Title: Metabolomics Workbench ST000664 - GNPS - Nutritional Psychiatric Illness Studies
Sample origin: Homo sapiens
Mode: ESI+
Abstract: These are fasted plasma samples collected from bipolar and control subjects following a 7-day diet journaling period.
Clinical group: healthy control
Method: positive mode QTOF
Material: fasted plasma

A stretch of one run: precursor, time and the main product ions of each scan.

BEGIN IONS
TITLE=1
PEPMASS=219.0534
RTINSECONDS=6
219.0557 10
203.1304 19
177.0299 33
176.9960 28
159.0233 158
158.9864 255
116.9797 32
113.0523 11
99.9719 19
98.9697 999
71.9486 40
56.9635 25
54.9843 49
END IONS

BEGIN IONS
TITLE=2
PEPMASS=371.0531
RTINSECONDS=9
371.0570 999
355.0684 180
353.0643 101
328.9979 324
311.0063 105
293.0017 469
268.9597 264
268.2662 254
266.9953 214
250.9924 302
232.9841 237
195.0353 899
116.9675 393
59.0628 765
END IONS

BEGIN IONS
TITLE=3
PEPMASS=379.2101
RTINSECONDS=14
318.9959 140
318.9763 83
317.0280 57
275.0065 101
260.9563 58
258.9617 379
256.9991 106
256.9652 337
232.9651 128
214.9531 999
196.9430 120
172.9413 91
154.9335 102
149.0212 414
END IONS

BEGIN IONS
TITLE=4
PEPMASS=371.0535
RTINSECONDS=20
353.9767 228
328.9866 825
317.0433 999
317.0244 243
310.9788 588
310.0038 400
268.2486 248
266.9849 446
250.9936 480
250.9784 288
232.9666 231
195.0249 932
129.0468 431
116.9621 705
END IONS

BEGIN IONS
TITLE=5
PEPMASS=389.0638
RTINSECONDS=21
389.0655 90
372.2261 80
371.0519 227
336.0520 38
331.0541 46
302.1227 38
283.0493 147
230.0486 46
195.0355 999
177.0428 374
152.9901 36
116.9680 291
88.0655 48
71.0395 31
END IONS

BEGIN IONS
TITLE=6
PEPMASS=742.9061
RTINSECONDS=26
742.9045 999
644.9447 146
578.8950 386
562.9300 718
546.7863 150
480.9200 496
464.9533 341
398.9211 232
316.9196 372
300.9432 377
284.9696 135
234.9212 145
218.9434 257
136.9405 207
END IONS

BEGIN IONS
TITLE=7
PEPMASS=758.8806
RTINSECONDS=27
758.8765 999
660.8999 274
594.8704 204
578.8982 641
562.9240 363
496.8983 273
480.9244 567
414.8965 227
398.9232 303
316.9193 684
300.9477 408
234.9176 214
218.9441 213
136.9410 176
END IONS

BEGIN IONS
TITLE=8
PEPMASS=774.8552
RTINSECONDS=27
774.8477 722
676.8790 461
594.8742 847
578.9081 449
512.8716 182
496.8983 514
480.9214 276
414.8997 253
398.9278 254
332.8930 196
316.9211 999
234.9178 218
218.9437 239
136.9403 169
END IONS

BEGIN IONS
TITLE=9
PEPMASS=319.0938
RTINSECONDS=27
319.0928 999
274.9143 63
258.9881 16
236.9154 138
234.9137 23
220.9409 218
220.8994 11
218.9427 103
176.9321 15
160.9026 11
138.9386 470
136.9405 254
122.9240 15
94.9308 64
END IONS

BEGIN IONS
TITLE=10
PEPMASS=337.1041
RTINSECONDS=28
337.1057 999
279.0948 66
254.9783 133
238.9161 66
238.1196 16
236.9113 21
178.8762 35
176.8727 61
140.9350 29
138.9387 133
136.9771 24
136.9425 34
112.8997 33
94.9311 23
END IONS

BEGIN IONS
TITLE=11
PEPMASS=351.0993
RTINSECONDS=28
351.1035 999
269.1187 48
269.0392 75
268.9975 100
252.9180 138
187.0018 24
186.9912 24
176.8734 8
136.9433 14
104.9919 79
END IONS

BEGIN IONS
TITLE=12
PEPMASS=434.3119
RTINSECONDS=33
434.3124 999
417.2183 150
399.2100 5
376.2624 22
283.1440 11
282.1418 10
195.0359 5
136.0842 20
135.0800 20
121.0931 9
120.0878 32
119.0853 56
59.0629 156
END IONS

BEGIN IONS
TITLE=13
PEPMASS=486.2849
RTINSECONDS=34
486.2840 999
469.3475 19
469.3236 42
451.3315 55
433.3328 27
433.3005 21
405.3367 28
395.1982 36
387.1809 20
111.0902 16
105.0716 13
100.1134 195
83.0837 16
55.0577 14
END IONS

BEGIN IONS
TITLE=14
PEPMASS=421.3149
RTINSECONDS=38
421.3162 475
403.3187 57
376.2591 999
358.2421 30
302.1865 62
293.1847 27
292.1974 19
287.1475 50
275.1803 11
256.9955 22
219.1136 13
209.1280 24
153.0704 32
119.0866 20
END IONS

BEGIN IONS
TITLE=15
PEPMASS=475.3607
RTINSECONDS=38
475.3616 737
473.7378 25
432.9640 33
415.2112 32
376.2580 682
363.1550 35
302.1907 24
293.1894 23
209.1225 23
135.0765 24
100.1130 64
60.0646 177
59.0627 999
END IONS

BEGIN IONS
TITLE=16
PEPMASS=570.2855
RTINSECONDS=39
570.2852 999
535.3934 22
517.3930 50
371.2548 18
371.2227 110
195.0355 894
156.1386 31
156.1100 58
156.0409 20
134.9792 27
133.0800 27
116.9673 98
89.0641 15
END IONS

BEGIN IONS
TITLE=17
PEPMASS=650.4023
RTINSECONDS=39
650.4050 999
590.1730 24
456.1813 19
456.1577 21
455.1606 26
453.1729 19
432.2295 21
415.2103 159
236.1862 25
236.1582 37
236.1298 23
219.1734 724
135.0819 21
119.0840 49
END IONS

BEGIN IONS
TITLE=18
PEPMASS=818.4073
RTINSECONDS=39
818.4025 125
454.1775 11
453.1810 15
432.2343 468
415.2122 999
404.2095 160
397.1878 14
387.1795 218
368.0023 14
281.1352 56
267.1244 29
135.0829 24
119.0865 88
105.0705 16
END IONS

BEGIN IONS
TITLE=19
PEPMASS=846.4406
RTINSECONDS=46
846.4410 120
432.2382 353
415.2113 999
397.2009 16
295.1180 15
281.1390 62
135.0813 30
119.0866 104
END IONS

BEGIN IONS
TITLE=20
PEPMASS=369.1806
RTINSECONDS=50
369.1830 526
327.0744 34
313.1202 999
309.2216 19
309.1785 14
267.1566 13
257.0573 154
227.0478 35
196.1729 26
175.0161 100
147.1152 35
129.0681 17
83.0520 124
55.0559 13
END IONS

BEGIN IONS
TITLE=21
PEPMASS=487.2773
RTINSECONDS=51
487.2775 999
445.0311 10
429.3568 8
427.2305 8
427.2078 31
427.0186 23
426.9971 8
324.9159 13
232.9820 14
195.0345 12
148.8936 10
119.0820 9
73.0788 7
59.0626 205
END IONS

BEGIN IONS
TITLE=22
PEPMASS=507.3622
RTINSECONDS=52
507.3625 999
490.3601 81
489.3560 134
472.3556 82
471.3373 28
471.2530 45
447.1347 22
431.3102 22
383.9615 23
339.2485 116
247.1691 36
223.1285 31
195.0347 154
116.9711 28
END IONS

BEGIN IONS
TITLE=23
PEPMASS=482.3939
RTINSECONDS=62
465.3564 999
447.3423 972
429.3378 744
419.3530 103
411.3238 306
401.3375 288
387.3266 60
315.2289 82
295.2460 71
283.1747 378
279.2323 173
177.1128 79
133.0862 90
89.0635 62
END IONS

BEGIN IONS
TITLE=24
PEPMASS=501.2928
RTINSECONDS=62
501.2928 999
483.2932 39
466.3472 127
465.3968 25
442.1219 37
441.3759 25
441.2002 21
430.3416 24
419.1904 184
396.9540 47
391.2804 23
360.2599 56
121.1002 19
59.0625 95
END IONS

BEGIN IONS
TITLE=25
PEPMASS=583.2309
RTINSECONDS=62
583.2369 999
548.4301 48
548.3623 21
523.3389 46
523.3221 40
523.2628 47
476.9491 26
389.0746 44
389.0516 31
371.0518 158
297.1318 37
297.1175 44
195.0357 158
59.0623 114
END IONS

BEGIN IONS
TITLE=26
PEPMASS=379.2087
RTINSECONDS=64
379.2080 197
319.0004 270
318.9777 81
314.9988 107
275.0033 126
260.9575 49
258.9528 203
257.0011 243
256.9633 316
214.9534 999
196.9456 92
149.0242 755
101.0586 76
59.0604 58
END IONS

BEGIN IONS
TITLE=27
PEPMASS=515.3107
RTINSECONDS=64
515.3116 999
497.3745 9
473.1482 9
461.4089 9
455.2460 9
416.2202 33
392.8940 8
321.2382 51
217.0133 24
195.0346 19
119.0844 26
101.1167 17
100.1150 33
59.0628 129
END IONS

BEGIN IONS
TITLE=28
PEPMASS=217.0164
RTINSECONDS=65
217.0204 999
158.0151 214
157.0279 36
116.9834 16
98.9763 136
END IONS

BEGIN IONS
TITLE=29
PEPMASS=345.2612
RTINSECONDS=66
328.0902 171
328.0773 999
327.2618 398
301.0251 381
262.9870 153
262.9774 51
242.0136 440
234.0393 96
154.0664 117
113.1045 100
104.9963 64
98.9801 94
59.0724 72
59.0632 215
END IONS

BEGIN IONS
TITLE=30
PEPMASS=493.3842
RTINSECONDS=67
493.3861 999
476.2980 482
475.3694 422
457.3706 294
451.1614 177
439.3474 401
364.1741 445
363.1746 119
308.1066 154
217.0249 166
195.0358 736
116.9682 153
97.0770 119
59.0623 179
END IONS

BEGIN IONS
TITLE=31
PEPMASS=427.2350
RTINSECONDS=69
427.2355 999
409.2965 112
392.3324 73
367.2369 94
324.3276 199
195.0368 34
100.1072 25
59.0632 491
END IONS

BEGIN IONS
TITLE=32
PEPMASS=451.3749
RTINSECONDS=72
434.3362 301
434.2015 451
433.3809 150
433.3685 563
433.3123 150
415.3706 331
415.3495 294
398.3131 360
391.3472 999
387.3135 426
263.2332 117
195.0293 151
173.1319 142
59.0650 374
END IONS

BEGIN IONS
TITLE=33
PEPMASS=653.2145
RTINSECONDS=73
651.0980 419
616.1722 204
593.2741 67
59.0622 999
END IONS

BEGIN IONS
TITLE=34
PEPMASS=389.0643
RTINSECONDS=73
371.0498 174
195.0345 999
152.9870 41
134.9807 37
116.9674 355
END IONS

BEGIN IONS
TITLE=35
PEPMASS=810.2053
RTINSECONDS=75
810.2040 952
793.5259 31
616.1754 999
615.2021 13
557.1569 26
397.2011 84
263.1270 17
END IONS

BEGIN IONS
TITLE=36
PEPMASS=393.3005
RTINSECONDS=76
376.3159 139
376.2638 230
376.2493 206
358.3036 999
357.3078 129
347.2947 91
340.2918 701
333.2836 107
302.1886 68
284.2633 82
266.2559 344
248.2416 189
149.0229 140
57.0775 77
END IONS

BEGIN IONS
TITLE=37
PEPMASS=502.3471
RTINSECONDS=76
502.3419 436
493.8400 245
485.3782 207
467.3693 68
449.3623 205
431.3572 106
430.7653 89
361.2741 999
299.2565 89
281.2520 81
263.2426 97
157.1010 57
133.0804 62
121.0996 72
END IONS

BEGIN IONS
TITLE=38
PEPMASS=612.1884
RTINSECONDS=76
612.1880 598
595.1563 999
565.1573 77
559.4568 25
552.3376 21
539.0927 205
483.0357 42
407.0052 18
335.1752 105
279.1151 204
271.2035 42
260.9921 22
223.0520 78
213.1612 18
END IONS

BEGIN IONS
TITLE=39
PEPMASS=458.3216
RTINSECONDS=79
458.3217 893
449.8094 999
441.3430 140
423.3429 746
405.3383 550
387.3277 288
387.2536 237
386.7428 169
377.3426 652
263.2445 112
217.1996 178
121.0658 341
89.0623 130
71.0893 170
END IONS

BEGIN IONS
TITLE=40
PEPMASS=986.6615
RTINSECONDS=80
986.6631 741
969.6271 15
793.1849 50
792.5014 27
792.1943 999
616.1938 36
616.1675 57
598.1719 122
566.3269 34
542.3205 317
520.3375 63
520.3117 22
502.3189 16
483.2361 16
END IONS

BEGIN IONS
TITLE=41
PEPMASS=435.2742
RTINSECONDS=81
435.2745 60
418.2181 56
389.3417 30
375.0063 23
323.1468 129
314.9857 32
305.1371 999
253.0912 29
195.0365 17
193.0129 655
165.0164 38
116.9650 13
71.0872 37
59.0613 23
END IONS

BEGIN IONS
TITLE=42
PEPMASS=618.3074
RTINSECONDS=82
618.3051 999
559.1672 34
558.2831 207
502.2567 101
500.1566 9
499.2128 41
455.1840 55
443.1845 15
439.1911 15
424.3452 46
319.1941 57
296.0563 6
162.9457 13
104.1074 54
END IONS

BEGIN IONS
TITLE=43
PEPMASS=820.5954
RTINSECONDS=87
820.5955 999
803.5743 19
716.2685 5
635.3835 108
542.3207 102
518.3129 6
483.2467 11
309.1875 5
221.1386 6
177.1113 14
133.0861 21
89.0612 7
END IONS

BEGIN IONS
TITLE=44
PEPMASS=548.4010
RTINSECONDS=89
548.4052 999
531.3795 398
530.3729 17
405.2395 55
404.2366 30
336.2647 20
293.2385 37
292.2350 33
291.2323 29
249.2110 19
248.2095 20
247.2085 20
184.0721 120
133.0863 39
END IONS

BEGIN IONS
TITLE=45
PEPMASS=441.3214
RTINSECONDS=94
441.3189 999
424.3459 52
424.2631 70
388.3278 117
315.1833 354
291.2309 120
247.2064 69
209.1177 44
165.0900 158
133.0855 88
121.0650 54
89.0621 45
71.0879 50
59.0627 390
END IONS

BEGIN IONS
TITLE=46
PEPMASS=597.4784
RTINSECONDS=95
597.4749 999
580.1718 104
579.4908 37
579.4415 34
535.2850 133
524.1054 40
498.3412 35
497.3271 25
479.2554 31
285.0154 33
195.0374 44
162.9488 26
104.1082 47
59.0630 179
END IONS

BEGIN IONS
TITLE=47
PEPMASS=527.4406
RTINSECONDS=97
527.4382 999
519.3220 52
510.3907 97
509.2881 52
492.3705 38
478.3356 38
469.3511 25
328.2063 99
327.2148 31
327.1973 41
177.1129 38
104.1094 23
89.0604 22
59.0630 201
END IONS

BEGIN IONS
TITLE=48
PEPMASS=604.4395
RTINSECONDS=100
604.4368 999
587.4174 253
546.3550 976
528.3458 62
519.3123 28
507.3436 23
460.2530 24
447.2594 64
305.2455 55
261.2184 34
184.0753 99
177.1117 21
104.1070 28
89.0607 21
END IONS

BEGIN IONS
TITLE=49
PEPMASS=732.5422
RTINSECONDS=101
732.5472 999
715.5044 16
672.2429 28
614.2036 73
614.1731 250
555.1671 14
547.3296 180
518.3041 55
496.3410 286
496.3163 26
459.2485 36
184.0738 29
133.0851 28
104.1084 14
END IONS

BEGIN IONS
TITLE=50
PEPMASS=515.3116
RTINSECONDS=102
515.3132 999
485.7748 55
478.3269 155
478.2787 28
475.2190 26
431.1963 31
419.2623 19
419.1852 38
346.0190 18
316.9495 15
313.2727 28
240.1003 26
162.9471 30
104.1078 101
END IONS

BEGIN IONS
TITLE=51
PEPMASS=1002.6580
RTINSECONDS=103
1002.6555 999
991.6675 312
941.4958 15
616.1830 138
534.2946 26
518.3383 48
518.3162 104
510.3600 39
496.3544 97
496.3318 111
478.3259 38
459.2514 11
459.2317 11
184.0724 20
END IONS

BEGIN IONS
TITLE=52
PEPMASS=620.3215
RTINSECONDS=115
620.3222 999
603.4543 21
560.2982 111
560.1860 34
504.2916 20
504.2701 61
501.2238 32
457.2013 27
445.2105 18
321.2122 63
319.1927 22
307.2226 12
184.0769 61
104.1080 56
END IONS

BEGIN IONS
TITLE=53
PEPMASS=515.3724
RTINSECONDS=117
515.3697 999
457.2666 62
455.1300 185
444.3850 101
321.2090 129
265.1719 78
247.1691 76
235.0773 145
233.9847 44
232.9872 29
217.0164 113
195.0369 269
135.1129 22
116.9701 31
END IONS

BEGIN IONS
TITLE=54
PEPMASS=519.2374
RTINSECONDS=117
501.3946 341
460.2527 896
459.2561 327
325.2415 199
325.2107 999
314.2682 225
313.2719 30
239.0007 761
217.0188 939
195.0340 24
146.9859 82
104.1061 130
81.0724 31
END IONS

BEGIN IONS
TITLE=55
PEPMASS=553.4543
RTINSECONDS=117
553.4545 999
536.3990 188
535.4056 70
493.2278 90
323.2344 55
59.0632 320
END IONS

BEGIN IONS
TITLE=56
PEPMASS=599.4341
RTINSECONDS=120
599.4417 651
337.2037 98
319.1942 999
318.1828 14
59.0632 51
END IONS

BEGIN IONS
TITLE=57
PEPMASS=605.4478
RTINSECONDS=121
605.4410 431
570.4243 12
547.3453 18
545.3629 62
411.3802 15
411.3444 20
411.0537 99
325.2114 999
319.1973 14
217.0192 161
195.0327 36
104.1075 13
59.0630 72
END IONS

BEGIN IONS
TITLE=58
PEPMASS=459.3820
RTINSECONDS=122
401.1857 170
401.0840 68
397.2716 68
195.0266 95
59.0620 999
END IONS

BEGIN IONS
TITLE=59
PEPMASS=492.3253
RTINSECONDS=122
475.3745 460
475.2963 999
475.1987 276
457.3799 137
433.2755 300
433.1498 567
419.2404 510
377.1037 156
377.0872 197
363.1754 777
307.1119 447
298.2409 148
251.0499 271
163.0132 143
END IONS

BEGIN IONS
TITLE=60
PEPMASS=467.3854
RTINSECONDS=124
467.3871 999
450.3659 198
449.3736 28
432.3534 330
431.3391 34
414.3471 285
413.3325 27
409.3758 32
404.3609 371
396.3190 46
390.3485 28
280.2313 82
279.2322 78
59.0630 333
END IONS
